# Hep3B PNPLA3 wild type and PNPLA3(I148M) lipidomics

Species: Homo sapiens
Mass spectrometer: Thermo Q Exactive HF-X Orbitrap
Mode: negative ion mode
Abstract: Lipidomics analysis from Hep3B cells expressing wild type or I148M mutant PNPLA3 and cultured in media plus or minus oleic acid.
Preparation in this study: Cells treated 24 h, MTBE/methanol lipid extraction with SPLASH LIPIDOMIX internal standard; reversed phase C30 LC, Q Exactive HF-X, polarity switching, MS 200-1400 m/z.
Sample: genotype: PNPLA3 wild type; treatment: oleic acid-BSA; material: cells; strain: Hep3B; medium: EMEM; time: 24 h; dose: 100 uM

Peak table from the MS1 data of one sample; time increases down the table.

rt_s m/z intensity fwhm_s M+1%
730 650.1917 5.5e4 5 -
730 474.2861 5.1e4 11 -
730 578.4340 5.0e4 7 -
730 758.6144 4.9e4 5 -
730 555.4981 4.4e4 11 -
730 243.1600 3.8e4 6 -
731 934.6480 1.7e5 8 47
731 236.1050 8.3e4 19 -
731 482.3359 8.0e4 21 -
731 719.5862 7.2e4 28 -
731 702.5866 6.9e4 17 -
731 203.0596 6.0e4 44 -
731 816.5088 5.7e4 4 -
731 1122.7155 1.0e5 10 75
731 805.6654 9.4e4 10 55
731 735.5187 8.9e4 4 -
731 236.9297 5.7e4 18 -
731 816.5193 3.9e4 4 -
732 570.5104 9.7e4 7 41
732 737.6782 8.7e4 9 -
732 770.5748 6.3e4 17 -
733 248.9727 1.9e5 59 -
733 805.5595 1.4e5 4 -
733 863.5614 1.3e5 11 -
733 484.9998 9.0e4 26 -
733 638.4977 6.6e4 4 66
733 271.2279 3.9e4 20 -
734 761.5322 2.7e5 13 37
734 763.6032 1.2e5 28 43
734 859.5891 1.0e5 24 77
734 742.6327 6.9e4 37 -
734 716.6159 3.8e4 13 -
735 777.6337 2.4e5 57 -
735 299.9190 1.3e5 14 -
736 880.5302 8.4e4 21 -
736 930.6232 6.1e4 12 75
736 967.5533 5.7e4 4 -
736 897.5024 4.8e4 7 -
736 1038.4889 3.9e4 7 -
737 795.6353 9.9e4 34 -
737 970.5012 7.3e4 13 52
737 378.9185 4.0e4 11 -
737 661.4813 3.9e4 9 -
738 226.9781 2.3e5 13 -
738 407.1687 6.4e4 29 -
738 765.5531 6.2e4 9 -
738 219.8783 4.5e4 15 -
738 486.9970 3.9e4 10 -
739 242.9432 1.9e5 30 -
739 271.0159 1.1e5 11 -
739 212.9105 4.5e4 11 -
739 228.9054 4.3e4 13 -
739 827.6408 4.3e4 9 -
739 232.9864 4.3e4 12 -
739 720.5902 3.9e4 10 -
739 902.6055 1.5e5 6 59
739 645.4490 3.7e4 12 -
740 300.0965 8.2e4 20 -
740 384.9352 5.7e4 13 -
740 910.5775 5.0e4 6 -
741 329.0326 1.0e5 14 -
741 264.9343 5.0e4 16 -
742 769.5737 1.1e5 16 -
742 799.5496 9.5e4 6 -
742 760.5503 5.6e4 11 -
742 629.4429 5.0e4 12 -
742 822.5265 5.0e4 6 -
742 316.9477 4.6e4 13 -
742 598.4970 4.2e4 6 -
742 359.0708 4.1e4 15 -
742 204.9399 3.8e4 11 -
743 690.5084 8.4e4 7 38
743 1064.6569 7.0e4 5 60
743 698.5139 6.8e4 22 -
743 964.5514 4.7e4 6 67
743 841.6249 3.8e4 13 -
744 794.6326 3.2e5 38 -
744 812.5825 3.1e5 11 -
744 990.5660 5.7e4 17 60
744 898.5709 4.5e4 11 -
745 911.5734 1.1e5 5 61
745 666.5108 5.6e4 6 -
746 946.5806 2.7e5 4 -
746 762.5662 1.9e5 12 -
746 948.5927 1.4e5 5 -
746 972.5955 1.2e5 3 -
746 206.9722 9.5e4 16 -
746 724.5296 8.2e4 5 -
746 509.4939 6.6e4 51 -
746 677.5167 2.4e5 10 -
747 914.5346 2.3e5 4 -
747 1613.1517 1.2e5 4 -
748 1509.1568 2.7e5 4 -
749 1535.1710 3.5e5 7 95
749 1639.1704 2.9e5 6 -
749 1606.1238 2.8e5 6 99
749 1614.1644 2.2e5 4 -
749 717.5289 1.6e5 5 -
751 940.5507 3.0e5 9 -
751 1647.1393 2.7e5 5 -
